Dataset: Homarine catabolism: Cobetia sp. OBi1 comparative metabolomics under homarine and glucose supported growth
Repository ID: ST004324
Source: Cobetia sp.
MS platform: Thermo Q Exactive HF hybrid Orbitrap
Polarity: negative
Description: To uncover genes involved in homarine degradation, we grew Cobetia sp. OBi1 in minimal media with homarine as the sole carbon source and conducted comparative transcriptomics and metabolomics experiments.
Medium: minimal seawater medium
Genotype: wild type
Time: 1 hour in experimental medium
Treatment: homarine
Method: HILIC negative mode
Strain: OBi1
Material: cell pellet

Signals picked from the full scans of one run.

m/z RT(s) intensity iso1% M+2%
136.051 305 2.2e5 - -
105.045 305 2.1e5 - -
163.062 305 2.1e5 - -
110.035 305 2.1e5 - -
131.035 305 2.0e5 - -
148.051 305 2.0e5 - -
118.040 305 2.0e5 - -
122.035 305 1.9e5 - -
159.067 305 1.9e5 - -
157.051 305 1.8e5 - -
124.050 305 1.7e5 - -
134.035 305 1.7e5 - -
147.067 305 1.6e5 - -
150.066 305 1.6e5 - -
90.009 305 1.4e5 - -
108.055 305 1.4e5 - -
107.024 305 1.3e5 - -
116.024 305 1.1e5 - -
177.077 305 1.1e5 - -
96.056 305 1.0e5 - -
93.008 305 1.0e5 - -
175.062 305 1.0e5 - -
162.066 305 1.0e5 - -
144.056 305 9.8e4 - -
173.082 305 8.4e4 - -
146.071 305 8.3e4 - -
189.077 305 7.9e4 - -
135.067 305 7.6e4 - -
161.082 305 6.5e4 - -
190.073 305 5.3e4 - -
225.089 305 4.6e4 - -
94.040 305 4.5e4 - -
98.035 305 4.2e4 - -
148.062 305 3.3e4 - -
116.034 305 3.2e4 - -
219.175 305 3.0e4 - -
171.067 306 2.1e5 - -
123.066 306 8.3e4 - -
198.078 306 7.9e4 - -
162.078 306 7.8e4 - -
110.043 306 6.3e4 - -
202.073 306 6.0e4 - -
94.997 306 3.4e4 - -
174.954 307 8.3e4 - -
155.946 307 3.5e4 - -
318.094 307 3.1e4 - -
134.972 308 3.5e4 - -
95.983 309 8.5e4 - -
117.055 309 3.2e4 - -
116.024 310 8.6e4 - -
269.249 310 3.4e4 - -
265.157 312 4.6e4 - -
210.059 313 2.1e5 - -
93.019 313 6.3e4 - -
68.024 313 5.9e4 - -
185.082 313 3.4e4 - -
123.027 315 2.8e5 - -
212.131 315 7.1e4 - -
128.009 315 6.9e4 - -
97.998 315 5.6e4 - -
94.996 315 3.8e4 - -
115.014 315 3.6e4 - -
88.039 316 1.1e5 - -
200.093 316 3.6e4 - -
119.024 316 2.9e4 - -
61.027 318 4.7e4 - -
94.962 318 4.3e4 - -
120.030 318 3.8e4 - -
61.004 319 4.5e4 - -
135.035 319 3.2e4 - -
98.966 320 3.8e4 - -
84.027 321 3.2e4 - -
130.050 321 9.8e4 - -
109.941 321 4.3e4 - -
165.077 322 3.2e4 - -
76.987 323 8.2e4 - -
98.955 323 3.1e4 - -
66.008 324 8.3e4 - -
69.008 324 4.1e4 - -
99.044 324 3.9e4 - -
178.040 324 3.2e4 - -
61.027 325 5.8e4 - -
227.092 325 5.2e4 - -
89.023 326 2.8e5 - -
174.078 326 4.1e4 - -
84.044 326 3.4e4 - -
200.093 326 3.4e4 - -
121.051 327 1.7e5 - -
133.051 327 1.7e5 - -
118.040 327 1.6e5 - -
130.040 327 1.5e5 - -
131.035 327 1.4e5 - -
171.067 327 1.4e5 - -
150.066 327 1.4e5 - -
157.051 327 1.2e5 - -
159.067 327 9.4e4 - -
89.013 327 6.1e4 - -
107.037 327 5.6e4 - -
190.073 327 5.1e4 - -
138.030 327 4.7e4 - -
